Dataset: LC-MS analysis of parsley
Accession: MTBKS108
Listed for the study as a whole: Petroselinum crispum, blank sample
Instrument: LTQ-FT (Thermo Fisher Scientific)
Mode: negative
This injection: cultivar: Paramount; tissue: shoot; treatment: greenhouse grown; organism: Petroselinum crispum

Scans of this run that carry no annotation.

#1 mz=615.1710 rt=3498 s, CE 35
229.1446	2
307.2370	13
325.1657	8
349.1992	6
389.1234	3
425.1451	3
427.2603	25
451.1759	9
469.1959	39
471.1514	100
509.2276	6
513.2233	17
553.2008	12
571.2286	4

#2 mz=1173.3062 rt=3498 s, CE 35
965.0905	1
1129.1350	100
1155.1550	2

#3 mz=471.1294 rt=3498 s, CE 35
144.9527	6
146.1012	3
162.9524	71
164.0235	19
268.1551	2
269.1779	1
289.3062	3
307.1416	100
308.1833	65
325.1266	52
326.0761	36
427.0896	21
428.2397	35

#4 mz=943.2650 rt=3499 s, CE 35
307.0731	6
309.2234	4
325.3423	16
327.3140	3
427.1831	7
453.2562	10
471.1944	28
573.1776	3
616.9536	17
635.0272	12
763.3093	4
779.1157	100
899.2079	19
924.9788	8

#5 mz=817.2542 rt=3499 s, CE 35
299.0375	46
300.1530	32
546.3684	36
563.0051	65
564.3161	38
603.1965	40
604.2046	37
605.3814	35
618.2411	29
774.0844	100
776.0917	47
786.0337	22
787.9113	28
799.2481	29

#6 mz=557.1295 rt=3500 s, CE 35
349.1561	2
471.2567	3
513.1260	100
535.0870	1

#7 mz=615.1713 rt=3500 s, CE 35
229.1471	2
307.0811	13
325.1668	7
349.1517	5
389.2062	3
425.1761	4
427.2772	23
451.1143	10
469.1807	47
471.1517	100
509.1548	6
513.2034	18
553.2381	11
571.2127	4

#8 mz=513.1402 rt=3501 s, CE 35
145.0808	1
163.1005	46
187.0621	2
306.1562	2
307.1505	2
325.1160	4
349.0923	100
349.9250	2
367.1570	4
409.1931	1
469.1915	38
471.0648	1
491.0867	1
495.1408	1

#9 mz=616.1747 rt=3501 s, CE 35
307.0629	9
308.1906	9
325.1539	5
427.1940	8
428.2819	25
451.0347	7
452.1404	9
469.1794	19
470.2225	48
471.3263	41
472.1757	100
510.2528	8
514.1024	28
554.1958	13

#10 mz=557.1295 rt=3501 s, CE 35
349.1909	2
471.1476	3
513.1041	100
514.1224	26
535.0965	3
535.7880	2
539.1957	1

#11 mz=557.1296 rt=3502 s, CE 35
349.2571	2
471.3022	2
513.2208	100
535.0836	1

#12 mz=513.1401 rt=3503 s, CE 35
145.0047	1
162.9635	48
186.9693	1
306.0193	3
325.1770	9
349.1157	100
367.2042	3
409.2237	2
453.3104	1
469.1289	40
495.3036	2

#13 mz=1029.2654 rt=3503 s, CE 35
291.2144	2
325.1035	1
821.1178	4
942.9762	1
985.1633	100

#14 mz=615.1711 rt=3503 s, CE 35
307.1672	9
308.1600	8
427.2990	11
428.2866	28
452.1475	11
469.1092	26
470.2003	47
471.2689	34
472.1187	100
510.2698	10
513.2907	6
514.2210	20
554.1919	15
572.2416	8

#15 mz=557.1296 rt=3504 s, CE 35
349.1979	1
471.1804	2
513.1858	100
514.1626	27
535.0472	4
535.7211	3

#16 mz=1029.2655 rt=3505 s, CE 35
821.1587	4
985.1958	100
1010.4312	2

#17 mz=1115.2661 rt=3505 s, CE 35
863.2106	5
965.1892	3
985.0499	3
1027.1208	100
1028.6592	3
1070.3796	3
1071.0349	25
1096.6035	2
1097.2183	1

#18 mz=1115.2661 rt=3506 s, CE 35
862.7007	1
864.3927	3
908.1493	2
986.4003	2
995.7581	2
1027.4236	7
1028.1339	100
1029.5428	5
1054.3782	1
1071.1093	6
1071.8667	33
1072.7046	2
1098.3923	1

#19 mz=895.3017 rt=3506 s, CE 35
269.1596	8
431.0934	1
545.2061	100
563.1990	49
709.1616	2
731.2410	2

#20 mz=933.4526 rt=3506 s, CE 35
316.1469	8
334.2078	29
552.2512	8
570.2163	16
596.3244	4
657.3025	4
701.3297	7
757.2748	21
799.2227	8
828.4397	10
846.3887	100
872.5405	8
889.4344	19
915.3215	18

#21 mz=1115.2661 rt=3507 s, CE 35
863.2506	6
985.2218	3
1027.1750	100
1029.0739	3
1052.5759	1
1070.9117	30
1071.7607	1
1096.3575	1
1097.1497	2

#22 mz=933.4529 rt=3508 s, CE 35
316.2883	11
334.1945	29
552.2843	8
570.2913	16
683.2878	6
701.3560	6
727.3481	10
757.2591	32
799.1480	10
828.4216	8
846.3691	100
872.4529	10
889.4904	20
915.3581	18

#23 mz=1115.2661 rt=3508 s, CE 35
743.2031	2
863.1685	1
864.1771	1
936.4703	1
986.0762	4
1027.3120	20
1028.1765	100
1029.0791	3
1068.3060	1
1070.5782	2
1071.6421	29
1072.2842	25

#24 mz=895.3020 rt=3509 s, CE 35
269.1686	8
431.1620	1
445.2727	1
545.1785	100
563.1813	58
709.2112	1
731.2879	2

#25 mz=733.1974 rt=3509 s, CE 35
537.6648	6
545.3539	13
563.2043	14
587.1818	11
588.4760	13
605.3052	11
613.5297	6
651.6044	10
687.3294	6
689.0971	100
710.8245	6
711.5436	7
714.2729	9
715.0762	12

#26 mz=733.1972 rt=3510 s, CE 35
545.2131	29
563.2184	27
571.4372	6
587.1835	12
593.2366	9
605.2833	6
611.9777	6
642.9128	7
672.7277	9
686.8641	11
688.5473	25
689.2337	100
701.1028	6
714.6705	9

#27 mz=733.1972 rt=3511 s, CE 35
312.0558	30
330.2690	81
403.3579	50
545.1979	92
546.2271	33
563.3010	76
618.1408	42
648.3850	32
671.3245	30
689.3754	38
690.3208	76
715.3525	100
716.3719	39
718.4827	47

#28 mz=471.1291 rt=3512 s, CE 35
144.9116	11
162.9897	82
164.0122	52
165.0379	24
268.0989	12
269.1402	22
307.0967	66
308.1145	100
309.0750	97
325.1750	43
326.1241	58
327.1522	71
428.1542	16
429.2434	53

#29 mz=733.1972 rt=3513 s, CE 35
311.9546	58
403.0444	37
558.3703	50
563.3992	90
564.3383	34
587.9452	47
593.4261	56
598.2775	34
613.3044	34
648.0911	72
688.3204	33
689.2850	35
690.2359	100
716.0763	62

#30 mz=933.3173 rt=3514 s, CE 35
316.2305	3
334.3086	9
389.2659	5
552.2897	2
570.4372	3
727.3813	6
739.3976	5
757.2542	100
771.2798	6
799.2536	12
809.2687	6
846.3315	26
889.3658	21
915.2913	7

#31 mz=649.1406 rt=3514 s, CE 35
399.2087	3
485.5010	2
505.0216	3
515.4284	2
517.2636	4
546.1442	10
547.2930	7
577.4534	2
589.7781	2
605.1253	100
605.9302	7
616.5107	4
630.3304	4
631.1726	8

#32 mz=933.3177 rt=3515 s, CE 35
334.2925	5
389.2641	4
397.1771	2
415.1606	3
681.4493	3
727.1896	6
739.3427	4
757.2770	100
771.2853	6
799.2145	14
809.3411	6
846.3707	11
889.2758	19
915.3302	3

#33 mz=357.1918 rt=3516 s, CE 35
198.8853	16
229.1346	13
245.2278	15
262.9345	11
267.0327	30
297.1386	14
311.0291	17
313.3701	60
325.0121	14
327.2636	31
334.3189	11
339.2897	100
341.2884	24
343.2250	11

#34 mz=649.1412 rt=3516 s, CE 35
313.1752	7
417.2986	3
511.2451	3
529.1754	3
545.2172	4
546.1629	13
557.3616	4
563.0571	4
588.3120	3
589.4148	5
604.5203	9
605.3172	100
630.2986	3
631.2493	14

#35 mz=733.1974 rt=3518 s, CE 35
330.2432	23
399.0283	21
427.2755	22
457.1733	22
546.1238	50
559.2912	47
607.4268	26
641.3867	21
644.5803	24
691.0158	100
701.5189	23
712.6677	47
716.3500	23
717.3127	61

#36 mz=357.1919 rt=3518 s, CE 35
113.1013	18
204.9002	16
215.1703	18
255.1257	9
267.1277	8
269.1763	14
279.2993	13
285.2499	23
297.1749	7
313.2146	67
320.7751	8
325.3316	19
339.3589	100
341.0847	11

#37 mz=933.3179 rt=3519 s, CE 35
334.2399	3
714.0024	3
728.2058	4
740.3046	6
757.2224	28
758.2864	100
772.3663	6
800.2299	7
810.3785	6
846.4943	2
847.4656	6
889.6337	3
890.3398	25
916.1976	3

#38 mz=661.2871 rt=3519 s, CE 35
472.1768	1
504.2238	7
545.1840	3
567.3486	2
569.2608	4
585.3198	3
601.2819	7
611.3309	12
629.2870	100
643.2372	11

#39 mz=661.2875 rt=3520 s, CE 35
504.2350	6
545.2695	3
567.3705	2
569.3120	4
585.4348	3
601.3893	6
611.3298	12
629.2241	100
643.2093	9

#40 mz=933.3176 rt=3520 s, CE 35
389.2635	3
390.2794	3
416.2693	3
740.3424	7
757.4272	41
758.2599	100
772.2798	4
800.2748	8
809.5426	3
810.2963	5
846.2475	6
847.4163	3
890.2252	24
916.4433	3

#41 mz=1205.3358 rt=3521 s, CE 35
371.3117	30
651.0465	29
729.4537	19
837.6271	23
854.5640	14
943.9967	26
984.5161	21
1043.4572	28
1103.5349	14
1114.5969	33
1132.5785	22
1143.7173	25
1161.2076	21
1185.6022	100

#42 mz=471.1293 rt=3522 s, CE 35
144.9507	5
163.0500	57
289.1604	3
307.0859	100
325.1268	68
427.2740	32

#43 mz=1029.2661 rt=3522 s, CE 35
306.0646	1
545.3564	1
676.2949	1
685.4538	1
698.2469	1
822.5265	3
852.5193	3
866.4753	4
901.2594	1
984.1786	2
986.1005	100
1012.1135	3

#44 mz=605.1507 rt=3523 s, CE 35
269.0774	100
311.1499	5
431.2717	1
443.2911	5
455.1643	3
473.1347	34
545.2133	40
563.1869	69

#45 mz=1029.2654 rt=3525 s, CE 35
290.7275	1
662.4744	2
704.2556	2
822.4634	1
844.1350	1
855.4541	1
986.2284	100
998.3002	6

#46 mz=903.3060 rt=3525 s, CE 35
325.0772	3
367.1263	4
389.3455	2
397.1837	3
415.2670	7
433.3185	2
623.3517	1
727.3338	3
739.3343	5
757.2364	100
769.1993	18
777.3360	2
809.2496	3
859.3288	9

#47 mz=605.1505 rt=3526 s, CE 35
269.0315	100
311.1435	4
443.2328	6
455.1127	2
473.1464	33
545.2247	40
563.1465	71
586.8206	2

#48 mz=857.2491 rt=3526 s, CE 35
545.3512	4
587.3209	8
590.0172	5
605.2068	6
663.3577	2
702.2747	4
763.0469	2
769.1310	5
796.3412	4
811.6263	2
812.5991	12
813.3038	100
836.9868	3
838.8052	3

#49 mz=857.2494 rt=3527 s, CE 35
317.3504	3
353.0277	2
456.2689	2
545.0743	2
587.0902	11
605.0887	8
677.4066	3
769.1860	3
813.2535	100
815.1505	5
816.8400	3
818.4666	2
825.1623	3
839.0833	9

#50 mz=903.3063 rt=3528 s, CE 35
265.1494	2
325.0522	3
367.1270	5
389.2541	3
415.2633	6
427.0153	2
433.2446	2
681.2307	2
727.3690	6
739.2281	3
757.2346	100
769.1867	16
809.3343	2
859.1557	8

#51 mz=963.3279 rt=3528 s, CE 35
299.1039	2
384.9226	3
389.2734	4
413.1453	1
415.2972	3
427.2263	5
515.2206	2
623.1912	6
739.2822	5
757.2144	100
771.1622	5
809.1268	2
829.2083	53
919.2169	9

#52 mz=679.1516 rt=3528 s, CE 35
520.1743	2
521.1747	3
545.2892	1
577.2739	3
586.9709	6
618.2752	3
635.1443	100
635.8000	2
646.2891	1
658.3183	1

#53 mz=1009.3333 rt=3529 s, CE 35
563.2174	35
588.2973	24
589.3641	50
605.6373	98
613.0724	33
794.9585	27
863.4266	75
865.6278	35
874.3765	37
889.2272	40
941.3927	100
957.4424	57
978.5620	30
991.4618	44

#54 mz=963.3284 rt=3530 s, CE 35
299.1638	2
325.1919	2
389.1008	3
415.2716	5
427.1574	4
457.2518	2
605.2089	2
623.1721	9
713.3240	2
739.2624	4
757.3400	100
771.3413	7
829.1555	61
919.3062	8

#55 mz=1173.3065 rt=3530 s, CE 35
760.9982	1
965.0018	4
985.1865	1
1009.5076	1
1087.0792	4
1110.9235	2
1128.5847	10
1129.2732	100
1155.3707	1

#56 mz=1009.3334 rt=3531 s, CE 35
545.4481	27
563.2092	24
587.2916	35
597.2844	25
659.4801	34
702.6849	19
888.9788	18
913.5735	24
963.0416	50
964.7344	100
965.4724	50
990.4594	29
991.2400	62
992.0417	44

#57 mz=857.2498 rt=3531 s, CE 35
336.2496	4
517.4666	5
563.3542	2
588.3261	3
606.3279	4
681.3146	2
682.3439	2
771.5901	4
772.5888	4
797.8663	5
813.0114	4
814.1393	100
835.6555	3
840.4811	10

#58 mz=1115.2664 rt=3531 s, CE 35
545.3239	2
808.3260	2
865.1451	4
987.3081	3
1022.5549	1
1026.9116	2
1028.0591	7
1029.2509	100
1030.8993	3
1057.3300	1
1071.1525	1
1073.0089	20
1085.5371	1
1098.4761	3

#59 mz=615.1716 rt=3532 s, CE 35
307.1934	16
325.1637	8
349.1983	6
389.2182	5
425.1572	7
427.2473	37
451.2563	14
469.2578	65
471.1160	100
509.2234	15
513.1841	21
553.2311	14
571.2847	8
597.3195	5

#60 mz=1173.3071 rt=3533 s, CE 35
760.7227	2
965.1128	3
1111.0270	1
1129.1379	100
1155.0879	2

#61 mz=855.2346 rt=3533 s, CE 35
487.3855	1
563.4078	1
587.2216	5
605.1227	3
769.4735	1
782.2150	1
809.1241	1
811.1055	100
837.1395	2

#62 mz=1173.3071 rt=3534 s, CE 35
575.2640	2
762.1252	2
779.1516	1
965.6068	1
997.0537	2
1088.1506	3
1112.1250	2
1130.1919	100

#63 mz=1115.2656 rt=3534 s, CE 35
617.2289	2
864.7765	2
920.9703	2
937.4098	2
952.3234	2
1011.2131	2
1026.8943	4
1028.4194	26
1029.1150	100
1030.2892	5
1031.2434	3
1057.6328	2
1072.3446	14
1073.0692	27

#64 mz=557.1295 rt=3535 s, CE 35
349.2108	2
471.1066	2
513.1031	100
535.0876	2

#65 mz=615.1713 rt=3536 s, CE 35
307.2058	12
325.2623	7
349.1791	7
367.1616	2
389.1867	4
425.2499	7
427.2515	29
451.2012	12
469.1401	50
471.1600	100
509.2856	7
513.2202	19
553.1953	12
571.1884	5

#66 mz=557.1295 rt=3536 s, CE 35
163.0853	2
349.1392	2
393.2060	2
471.0260	3
513.1124	100
514.1130	36
535.0417	5
535.6885	2

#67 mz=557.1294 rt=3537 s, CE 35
163.0047	1
349.2179	2
471.1487	4
513.0886	100
535.1447	3

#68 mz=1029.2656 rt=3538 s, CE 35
325.1198	2
617.1400	1
821.1617	2
943.2361	2
985.0704	100
985.6825	2
1011.2195	1

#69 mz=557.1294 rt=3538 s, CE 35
163.0125	2
349.0647	2
393.1391	2
471.0731	2
472.2121	2
513.1478	100
514.1953	37
535.3674	5
539.1808	2

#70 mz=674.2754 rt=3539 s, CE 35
210.1877	1
254.1476	9
272.1437	46
306.2138	5
337.2231	2
401.3287	22
511.2917	1
545.1710	2
573.3155	100
574.3592	27
600.2161	1
641.3140	3
655.2647	2
656.1550	2

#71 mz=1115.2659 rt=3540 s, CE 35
1027.1187	100
1028.9008	6
1053.1864	1
1070.9207	21

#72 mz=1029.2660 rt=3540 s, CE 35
291.3436	2
703.2521	2
821.2551	3
865.7263	1
966.8757	1
984.6399	11
985.2535	100
1011.0909	2
1011.7031	2

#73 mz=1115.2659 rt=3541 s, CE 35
703.2648	2
864.1268	2
984.3619	2
1027.3104	14
1028.2218	100
1029.3777	3
1030.2784	1
1051.6702	2
1054.5880	1
1071.9091	17
1098.2178	3

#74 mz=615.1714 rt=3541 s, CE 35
307.0513	9
308.0856	8
325.0747	5
350.2642	5
427.0728	7
428.2447	19
452.2422	6
469.1785	12
470.2549	27
471.1552	30
472.1653	100
510.2410	5
514.1489	20
554.1639	12

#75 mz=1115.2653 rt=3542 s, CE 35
985.2577	2
1027.0991	100
1053.2993	1
1070.1472	2
1071.0039	21
1096.4758	1

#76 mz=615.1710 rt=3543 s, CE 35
307.0465	7
308.2212	5
326.2356	4
427.3530	8
428.2808	15
452.2307	6
469.2607	10
470.2249	25
471.1530	26
472.1569	100
510.1441	5
513.1752	5
514.1309	19
554.3122	9

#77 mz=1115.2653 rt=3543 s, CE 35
471.2960	1
864.0217	2
925.1748	2
985.6581	4
986.4668	2
999.3701	1
1027.3754	14
1028.1633	100
1070.8452	5
1071.8922	27
1072.4980	3

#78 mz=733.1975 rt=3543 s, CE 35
518.2733	16
545.0287	27
563.2756	26
587.2696	23
605.6401	25
643.0533	20
671.4197	34
686.7773	20
688.5352	49
689.3378	100
695.4005	15
700.1426	16
710.8377	16
711.9924	21

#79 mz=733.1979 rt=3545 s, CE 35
328.0731	6
498.5009	6
545.2352	7
587.3626	10
601.0362	7
611.0024	6
643.2226	15
687.4440	14
688.9645	100
689.6660	5
702.5314	6
711.1939	7
714.3420	20
715.2635	8

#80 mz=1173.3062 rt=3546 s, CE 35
469.1506	4
470.1907	2
686.6787	1
965.8551	2
986.3290	3
1088.1682	4
1112.0677	1
1129.6501	18
1130.2786	100

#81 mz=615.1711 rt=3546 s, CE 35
307.1187	5
309.1812	8
427.1895	7
428.4382	7
429.3268	13
469.1005	7
470.4519	15
471.2464	45
472.1310	36
473.1099	100
514.3541	7
515.2785	15
555.2166	17
599.3245	15

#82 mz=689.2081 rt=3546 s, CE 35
587.1957	100
605.1618	8
645.1526	1
647.2471	3
671.3723	1

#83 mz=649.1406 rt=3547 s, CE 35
340.0691	6
418.3783	4
427.2404	3
546.5054	3
587.6933	3
588.9055	5
603.7454	8
605.2329	100
607.1800	10
610.7413	5
617.2993	5
630.2100	14
631.1237	10
631.7918	7

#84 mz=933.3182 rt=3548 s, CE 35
295.2025	2
355.0670	3
389.3082	3
397.1922	5
415.0705	8
433.1495	2
485.2609	2
623.2084	4
739.2468	6
757.2819	100
771.3920	3
799.1436	52
809.4309	2
889.2974	10

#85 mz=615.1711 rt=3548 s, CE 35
308.2015	10
309.1306	8
427.2789	6
428.2963	10
429.2124	16
469.2966	6
470.2687	11
471.2070	52
472.3843	53
473.1439	100
514.2331	9
515.1381	24
555.1474	19
599.3393	12

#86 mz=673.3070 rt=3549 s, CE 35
337.1061	2
509.3682	1
510.4421	2
545.2953	1
555.3077	2
573.3134	100
597.2626	2
629.3130	4
641.2874	8
655.1279	4

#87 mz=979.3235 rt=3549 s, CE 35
337.0810	43
545.2085	66
583.3469	23
605.5955	12
719.6594	17
799.2698	32
813.3481	17
835.1025	22
898.1240	36
919.1066	100
935.3678	15
947.4579	21
961.3965	33
962.2041	11

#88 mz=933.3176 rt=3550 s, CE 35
295.1400	2
299.1701	2
355.1588	3
389.3269	2
397.2880	5
415.3116	9
485.3543	2
623.2806	6
739.3976	7
757.2415	100
771.2682	5
799.1166	58
809.2709	4
889.3140	9

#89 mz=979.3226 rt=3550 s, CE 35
545.1941	100
571.2766	28
605.5640	27
665.5859	31
736.8806	29
739.4418	25
815.3173	41
880.8095	30
891.4257	21
913.1829	23
919.2619	29
943.4957	31
958.8135	23
961.3887	32

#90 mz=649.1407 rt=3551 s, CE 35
313.1670	5
355.1526	3
417.1378	8
487.6805	4
546.2449	5
547.0799	6
587.1573	3
588.0137	6
589.2797	11
605.2207	100
606.2879	7
609.2204	4
630.1998	14
631.2222	16

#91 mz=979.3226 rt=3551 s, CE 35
323.2658	36
546.3638	44
547.5900	50
667.2083	36
728.0801	28
773.8924	32
798.2380	60
814.6028	44
882.4067	31
920.6281	49
952.8939	40
957.7546	31
961.6697	100
962.3609	32
